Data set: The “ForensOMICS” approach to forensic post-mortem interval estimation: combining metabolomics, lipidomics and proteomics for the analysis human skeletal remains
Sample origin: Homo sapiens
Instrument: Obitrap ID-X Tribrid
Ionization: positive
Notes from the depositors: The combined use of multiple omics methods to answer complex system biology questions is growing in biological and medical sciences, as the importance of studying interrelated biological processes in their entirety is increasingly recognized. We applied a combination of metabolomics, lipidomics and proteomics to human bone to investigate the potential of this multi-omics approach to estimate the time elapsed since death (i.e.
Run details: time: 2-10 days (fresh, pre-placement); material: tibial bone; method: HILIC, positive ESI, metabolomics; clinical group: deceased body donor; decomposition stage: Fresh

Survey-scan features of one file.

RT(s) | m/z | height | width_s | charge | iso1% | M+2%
601 | 281.121 | 1.1e5 | 9 | - | - | -
601 | 404.190 | 1.0e5 | 5 | 1 | 14 | -
601 | 352.159 | 9.7e4 | 3 | - | - | -
601 | 506.233 | 7.9e4 | 3 | 1 | 23 | -
601 | 295.137 | 7.4e4 | 8 | - | - | -
601 | 269.121 | 7.0e4 | 6 | - | - | -
601 | 547.259 | 6.7e4 | 4 | - | - | -
601 | 591.285 | 6.7e4 | 5 | - | - | -
601 | 463.227 | 6.0e4 | 5 | - | - | -
601 | 315.177 | 5.3e4 | 5 | - | - | -
601 | 520.248 | 5.2e4 | 5 | - | - | -
601 | 577.269 | 4.8e4 | 2 | - | - | -
601 | 310.148 | 4.5e4 | 5 | - | - | -
601 | 644.311 | 4.4e4 | 5 | - | - | -
602 | 531.253 | 1.2e5 | 4 | - | - | -
602 | 239.111 | 4.1e4 | 7 | - | - | -
602 | 343.208 | 6.0e4 | 5 | - | - | -
603 | 435.196 | 1.2e5 | 4 | 1 | 17 | -
603 | 509.271 | 6.7e4 | 5 | 1 | 35 | -
603 | 689.333 | 5.1e4 | 3 | - | - | -
603 | 413.214 | 8.3e4 | 4 | 1 | 21 | -
603 | 301.234 | 5.3e4 | 5 | - | - | -
603 | 370.208 | 4.2e4 | 7 | - | - | -
604 | 301.150 | 1.4e5 | 4 | 1 | 11 | -
604 | 456.256 | 5.3e4 | 3 | - | - | -
604 | 251.111 | 5.4e4 | 4 | - | - | -
605 | 118.086 | 2.6e5 | 3 | - | - | -
605 | 132.065 | 1.2e5 | 9 | - | - | -
607 | 548.392 | 4.4e4 | 5 | - | - | -
607 | 306.893 | 4.3e4 | 18 | - | - | -
608 | 349.891 | 5.5e4 | 18 | - | - | -
608 | 274.091 | 4.8e4 | 3 | - | - | -
608 | 296.132 | 5.1e4 | 5 | - | - | -
608 | 255.217 | 4.1e4 | 5 | - | - | -
609 | 260.171 | 5.2e4 | 5 | - | - | -
610 | 230.197 | 7.9e4 | 5 | - | - | -
611 | 244.128 | 1.1e5 | 7 | - | - | -
611 | 704.509 | 6.1e4 | 21 | - | - | -
611 | 181.058 | 5.4e4 | 4 | - | - | -
611 | 352.159 | 5.3e4 | 4 | - | - | -
611 | 510.266 | 4.5e4 | 7 | - | - | -
611 | 330.176 | 4.0e4 | 5 | - | - | -
611 | 266.110 | 4.0e4 | 7 | - | - | -
611 | 414.198 | 3.9e4 | 4 | - | - | -
613 | 170.165 | 5.5e4 | 4 | - | - | -
614 | 341.125 | 6.3e4 | 6 | - | - | -
614 | 173.092 | 2.4e5 | 5 | 1 | 8 | -
615 | 229.118 | 1.2e5 | 4 | 1 | 14 | -
615 | 281.904 | 8.7e4 | 18 | 1 | 21 | -
615 | 118.086 | 2.9e5 | 12 | - | - | -
617 | 643.404 | 6.0e4 | 8 | 1 | 24 | -
617 | 753.971 | 4.2e4 | 2 | - | - | -
617 | 592.753 | 4.0e4 | 7 | - | - | -
617 | 343.208 | 6.2e4 | 5 | - | - | -
619 | 228.181 | 2.5e5 | 4 | 1 | 12 | -
619 | 441.245 | 5.0e4 | 3 | - | - | -
619 | 522.999 | 4.1e4 | 7 | - | - | -
619 | 681.492 | 2.0e5 | 24 | - | - | -
619 | 593.440 | 1.6e5 | 57 | - | - | -
619 | 637.968 | 1.5e5 | 22 | - | - | -
619 | 281.121 | 1.3e5 | 6 | - | - | -
619 | 726.020 | 1.3e5 | 17 | - | - | -
619 | 704.007 | 1.3e5 | 113 | - | - | -
619 | 241.202 | 1.1e5 | 4 | - | - | -
619 | 645.966 | 8.0e4 | 23 | - | - | -
619 | 689.992 | 7.9e4 | 14 | - | - | -
619 | 286.139 | 7.7e4 | 8 | - | - | -
619 | 463.227 | 5.5e4 | 3 | - | - | -
619 | 491.373 | 5.2e4 | 7 | 2 | 46 | -
619 | 477.309 | 5.2e4 | 6 | - | - | -
619 | 173.461 | 4.5e4 | 6 | - | - | -
619 | 478.974 | 4.3e4 | 5 | - | - | -
619 | 599.378 | 4.2e4 | 11 | - | - | -
619 | 358.256 | 4.1e4 | 4 | - | - | -
619 | 513.888 | 4.0e4 | 6 | - | - | -
620 | 322.148 | 2.5e5 | 6 | - | - | -
620 | 164.029 | 1.3e5 | 6 | - | - | -
620 | 300.166 | 8.8e4 | 4 | - | - | -
620 | 259.139 | 4.9e4 | 4 | - | - | -
620 | 493.649 | 4.0e4 | 10 | - | - | -
623 | 506.232 | 6.1e4 | 6 | 1 | 30 | -
623 | 366.175 | 4.4e4 | 3 | - | - | -
623 | 352.159 | 4.4e4 | 4 | - | - | -
623 | 423.196 | 4.3e4 | 3 | - | - | -
623 | 449.211 | 4.0e4 | 6 | - | - | -
623 | 546.263 | 9.3e4 | 3 | 1 | 33 | -
623 | 532.248 | 6.6e4 | 3 | - | - | -
623 | 535.259 | 5.5e4 | 3 | 1 | 23 | -
623 | 414.246 | 4.9e4 | 3 | - | - | -
623 | 310.930 | 4.7e4 | 6 | - | - | -
623 | 510.266 | 4.5e4 | 5 | - | - | -
625 | 382.256 | 4.6e4 | 4 | - | - | -
626 | 285.155 | 1.4e5 | 6 | 1 | 13 | -
626 | 307.137 | 8.8e4 | 6 | 1 | 14 | -
626 | 173.459 | 4.9e4 | 3 | - | - | -
626 | 287.218 | 5.3e4 | 8 | - | - | -
631 | 246.155 | 8.9e4 | 6 | - | - | -
631 | 356.192 | 1.0e5 | 5 | 1 | 15 | -
633 | 527.401 | 1.0e5 | 31 | - | - | -
633 | 259.139 | 7.5e4 | 5 | - | - | -
